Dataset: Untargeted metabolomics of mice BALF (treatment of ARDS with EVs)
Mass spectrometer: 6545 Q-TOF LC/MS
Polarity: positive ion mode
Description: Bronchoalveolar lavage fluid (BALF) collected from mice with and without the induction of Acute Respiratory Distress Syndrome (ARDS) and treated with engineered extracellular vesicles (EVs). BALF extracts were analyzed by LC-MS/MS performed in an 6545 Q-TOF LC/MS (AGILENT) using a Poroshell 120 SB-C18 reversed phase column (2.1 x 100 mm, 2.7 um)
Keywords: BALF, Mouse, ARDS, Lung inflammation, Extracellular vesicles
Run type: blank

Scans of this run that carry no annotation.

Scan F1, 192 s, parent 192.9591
m/z,intensity
56.964,4
70.957,6
100.930,7
117.015,6
128.927,4
128.967,8
129.016,4
130.959,8
135.005,4
142.997,4
146.936,8
160.975,10
161.011,100
174.953,21
174.971,13
174.992,6
175.023,15
192.961,66

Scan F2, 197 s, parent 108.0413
m/z,intensity
65.039,13
65.069,1
80.953,5
84.959,4
90.046,4
108.041,100

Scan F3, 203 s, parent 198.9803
m/z,intensity
51.938,12
84.959,100
88.954,26
98.960,12
104.996,10
120.953,16
134.943,20
134.978,8
135.038,11
138.964,8
147.918,8
148.957,13
150.965,41
154.093,8
163.022,11
166.959,24
180.919,8
180.973,33

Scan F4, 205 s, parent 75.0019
m/z,intensity
52.027,3
56.939,11
59.464,6
59.672,5
63.000,6
66.005,44
66.029,3
68.807,4
75.001,100

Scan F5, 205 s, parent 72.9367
m/z,intensity
55.013,17
55.051,7
56.508,19
58.970,65
60.985,8
67.974,4
72.937,100

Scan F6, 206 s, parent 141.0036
m/z,intensity
55.944,17
60.933,21
64.935,15
76.996,44
77.968,23
78.968,20
79.013,38
84.959,28
95.008,100
97.082,24
97.966,16
103.007,14
108.923,16
108.975,16
109.025,22
112.951,19
118.920,19
122.990,21

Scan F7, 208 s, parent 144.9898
m/z,intensity
60.937,5
68.983,21
71.051,13
72.935,13
80.946,7
81.034,6
81.958,6
84.931,9
84.959,100
85.030,6
86.937,10
87.943,7
88.932,18
92.986,11
98.986,25
99.044,4
108.941,12
116.932,8

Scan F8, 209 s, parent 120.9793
m/z,intensity
84.960,65
93.013,11
102.970,100
103.005,19
120.978,5

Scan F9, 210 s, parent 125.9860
m/z,intensity
68.982,15
69.983,55
70.978,11
84.959,100
93.010,15
94.015,12
108.032,12
109.948,9
109.986,17
116.985,11
125.986,27

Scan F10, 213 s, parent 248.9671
m/z,intensity
58.063,11
84.959,28
99.044,11
108.959,12
147.090,7
147.118,9
148.092,10
156.884,33
157.883,9
158.902,7
168.918,8
176.961,10
192.938,8
198.932,100
212.948,31
213.009,9
216.937,19
231.128,10

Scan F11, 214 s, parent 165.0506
m/z,intensity
56.942,45
68.982,36
84.959,14
86.953,22
88.968,100
100.932,64
101.008,36
101.939,6
103.012,8
114.990,10
117.030,5
132.958,11
146.959,13
147.003,7

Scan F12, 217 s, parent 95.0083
m/z,intensity
56.992,2
75.001,5
76.998,17
92.993,15
95.008,100

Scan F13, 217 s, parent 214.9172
m/z,intensity
71.048,3
150.928,8
152.925,13
153.903,2
164.956,10
182.903,10
182.948,11
191.843,2
196.940,3
196.996,20
197.041,2
197.075,1
197.121,5
214.916,100

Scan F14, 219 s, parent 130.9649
m/z,intensity
58.062,4
84.960,100
102.942,9
102.995,13
114.981,4
130.966,44

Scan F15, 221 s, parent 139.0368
m/z,intensity
84.959,25
91.958,4
102.970,100
103.005,6
107.029,10
120.979,31
121.009,18
139.035,24

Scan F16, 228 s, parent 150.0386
m/z,intensity
84.960,77
85.962,41
99.935,16
102.021,16
102.948,17
104.963,26
116.987,64
117.932,22
117.969,81
117.990,100
119.949,19
119.987,47
120.010,22
122.948,17
131.966,44
132.028,39
132.958,45
150.036,81

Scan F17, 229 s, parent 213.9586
m/z,intensity
55.935,34
58.064,18
84.960,19
96.926,24
133.914,16
138.965,29
140.911,13
150.912,23
150.944,28
151.923,100
159.939,11
163.923,32
164.959,15
177.981,30
181.989,13
185.947,13
194.938,13
195.878,23

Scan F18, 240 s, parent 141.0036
m/z,intensity
76.929,14
80.943,4
86.954,12
97.080,6
97.968,12
98.990,7
104.963,5
109.027,55
112.921,12
112.987,14
113.020,5
115.964,27
120.976,9
123.003,100
125.014,20
127.031,13

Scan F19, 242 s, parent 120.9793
m/z,intensity
84.960,81
88.952,7
88.967,5
93.012,9
102.970,100
103.006,13
120.980,6

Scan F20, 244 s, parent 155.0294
m/z,intensity
84.958,7
116.988,5
118.979,4
123.003,100
135.023,6
137.021,7
155.030,59

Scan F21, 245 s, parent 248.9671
m/z,intensity
84.959,48
86.094,17
105.070,13
130.006,17
130.941,12
140.999,22
141.900,13
163.089,15
173.110,12
184.927,12
197.034,13
198.933,100
204.135,15
212.947,42
214.918,14
216.900,18
216.939,24
242.892,12

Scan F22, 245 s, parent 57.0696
m/z,intensity
55.055,2
57.069,100

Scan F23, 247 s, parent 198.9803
m/z,intensity
84.960,100
88.954,7
106.980,9
116.958,7
119.007,7
124.968,6
130.991,10
134.945,39
134.965,7
136.101,7
138.986,10
141.994,8
148.956,6
150.966,15
162.935,35
166.938,8
166.958,9
180.974,25

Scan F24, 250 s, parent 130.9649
m/z,intensity
54.945,5
74.938,6
84.960,100
86.951,11
114.946,8
130.965,99

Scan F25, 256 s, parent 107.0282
m/z,intensity
56.964,7
58.972,16
59.009,93
59.032,14
60.984,12
75.002,100
77.016,33
88.962,9
89.015,15
93.002,13
104.955,6

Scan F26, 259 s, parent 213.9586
m/z,intensity
84.957,17
130.962,5
151.917,3
154.948,10
164.941,5
165.940,4
177.953,16
179.835,2
181.934,47
192.137,15
195.947,26
195.984,8
196.984,11
204.922,20
205.153,4
213.959,100

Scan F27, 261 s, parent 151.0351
m/z,intensity
84.958,5
86.954,6
88.969,6
90.974,7
95.930,9
101.009,16
103.011,10
104.937,5
116.985,9
118.984,19
132.959,52
133.033,83
141.992,11
151.036,100

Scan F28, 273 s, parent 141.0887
m/z,intensity
53.035,28
76.994,36
79.012,57
86.958,35
90.956,19
90.980,22
94.962,27
95.011,31
96.928,24
104.992,49
107.936,34
108.974,29
109.025,100
110.992,14
122.924,10
122.949,29
122.990,17
134.062,26

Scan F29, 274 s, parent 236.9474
m/z,intensity
90.978,5
158.966,12
172.983,6
186.969,9
191.026,10
192.138,10
198.940,18
204.894,12
204.967,9
205.010,60
218.874,5
218.935,22
218.975,38
219.015,8
236.945,100

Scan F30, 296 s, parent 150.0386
m/z,intensity
55.934,24
84.960,56
85.963,29
87.959,19
101.941,11
102.947,31
104.964,41
115.075,17
116.983,35
117.971,52
117.989,100
119.947,10
119.985,52
122.007,10
131.969,37
132.027,44
132.957,16
150.039,64
